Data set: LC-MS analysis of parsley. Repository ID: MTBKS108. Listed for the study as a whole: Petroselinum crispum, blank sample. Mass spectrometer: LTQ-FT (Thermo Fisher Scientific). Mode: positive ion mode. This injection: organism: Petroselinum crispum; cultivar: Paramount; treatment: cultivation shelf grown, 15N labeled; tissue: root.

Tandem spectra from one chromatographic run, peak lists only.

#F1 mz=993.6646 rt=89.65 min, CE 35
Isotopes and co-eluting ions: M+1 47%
479.4994:39
480.4817:6
497.4123:100
498.4898:15
511.5372:8
601.4020:11

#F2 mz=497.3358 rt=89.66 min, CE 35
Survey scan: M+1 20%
185.0620:31
479.4346:100

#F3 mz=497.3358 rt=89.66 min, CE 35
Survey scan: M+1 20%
185.0283:37
186.1665:2
479.4510:100
480.4671:31

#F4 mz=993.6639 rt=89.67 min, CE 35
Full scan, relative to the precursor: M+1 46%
479.4811:38
497.3998:100
511.5334:6
601.4120:7

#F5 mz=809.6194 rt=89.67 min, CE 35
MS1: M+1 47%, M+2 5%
313.3469:8
419.4016:15
479.4330:3
497.5013:100
791.6307:2

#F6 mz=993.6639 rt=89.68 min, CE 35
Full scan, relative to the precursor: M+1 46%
479.4548:40
480.5069:6
497.4477:100
498.4978:14
511.5895:6
601.3207:8
933.8978:2
975.5726:2

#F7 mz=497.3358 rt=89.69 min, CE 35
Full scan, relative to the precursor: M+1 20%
185.1303:38
478.9633:14
479.5861:100

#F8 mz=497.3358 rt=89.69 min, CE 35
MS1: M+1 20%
185.0387:36
479.4570:100
480.4532:28

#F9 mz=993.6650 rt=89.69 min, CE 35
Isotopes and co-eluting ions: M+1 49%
478.7276:4
479.5126:35
497.3818:100
511.4221:7
601.4727:6

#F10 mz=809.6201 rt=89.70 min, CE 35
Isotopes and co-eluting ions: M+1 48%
313.3902:10
419.4648:19
479.3950:3
496.5707:7
497.5260:100

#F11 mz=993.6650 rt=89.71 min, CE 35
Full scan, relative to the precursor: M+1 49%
479.4140:40
480.4442:5
497.4257:100
498.4545:17
511.3976:6
601.4094:8

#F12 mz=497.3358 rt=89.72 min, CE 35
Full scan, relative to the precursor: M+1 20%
185.1409:32
479.4131:100

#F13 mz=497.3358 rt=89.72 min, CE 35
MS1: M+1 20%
185.0484:36
186.0946:3
479.4632:100
480.4384:32

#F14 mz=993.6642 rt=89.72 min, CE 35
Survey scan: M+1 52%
478.8017:4
479.5634:36
496.3629:4
497.4089:100
511.5208:7
601.3320:6

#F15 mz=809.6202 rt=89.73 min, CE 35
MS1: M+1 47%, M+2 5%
313.2993:8
419.4686:15
479.3949:4
497.4361:100
791.6784:4

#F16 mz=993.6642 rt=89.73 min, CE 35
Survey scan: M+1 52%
479.4297:36
480.4893:6
497.4337:100
498.4062:16
511.4889:7
601.3785:9

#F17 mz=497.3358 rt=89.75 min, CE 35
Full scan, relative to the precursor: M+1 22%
185.0089:31
479.4339:100

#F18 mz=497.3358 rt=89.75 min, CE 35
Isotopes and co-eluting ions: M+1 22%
185.0418:37
186.1191:2
479.4543:100
480.5504:39

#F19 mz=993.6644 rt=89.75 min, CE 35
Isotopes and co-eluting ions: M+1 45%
479.4882:37
497.3982:100
511.4290:7
601.3550:7
933.8322:2

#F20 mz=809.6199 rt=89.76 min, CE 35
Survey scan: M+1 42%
313.3830:8
419.4564:14
479.5462:3
497.4227:100
791.7171:3

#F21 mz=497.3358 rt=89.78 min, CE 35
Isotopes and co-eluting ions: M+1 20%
185.0897:31
479.4539:100

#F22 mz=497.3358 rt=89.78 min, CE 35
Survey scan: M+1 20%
185.0198:40
186.1570:3
479.4850:100
480.4435:47

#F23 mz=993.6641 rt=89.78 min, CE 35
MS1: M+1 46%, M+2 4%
479.4768:42
497.3614:100
511.4494:6
601.4337:5

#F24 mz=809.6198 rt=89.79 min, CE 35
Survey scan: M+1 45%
313.3694:10
419.4401:17
479.5491:4
496.5933:8
497.4819:100
791.7233:3

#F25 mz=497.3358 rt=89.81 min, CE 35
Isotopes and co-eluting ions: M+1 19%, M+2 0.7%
185.0621:33
478.3635:3
479.4598:100

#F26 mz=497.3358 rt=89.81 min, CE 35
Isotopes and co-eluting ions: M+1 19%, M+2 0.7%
185.0587:42
186.1489:3
479.4651:100
480.4762:34

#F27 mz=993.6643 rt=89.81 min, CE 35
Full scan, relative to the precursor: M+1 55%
479.4991:43
496.8257:16
497.4425:100
498.6997:2
511.5698:6
601.4224:7
975.5789:2

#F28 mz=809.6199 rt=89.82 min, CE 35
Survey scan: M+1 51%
419.4973:16
479.4095:2
497.4850:100
791.6904:2

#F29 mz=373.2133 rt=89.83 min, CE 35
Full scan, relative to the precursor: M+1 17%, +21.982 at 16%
115.0172:3
142.9633:14
184.1312:4
185.0416:100
355.3852:2

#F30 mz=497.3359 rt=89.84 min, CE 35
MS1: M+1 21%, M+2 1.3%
185.0842:29
479.5030:100
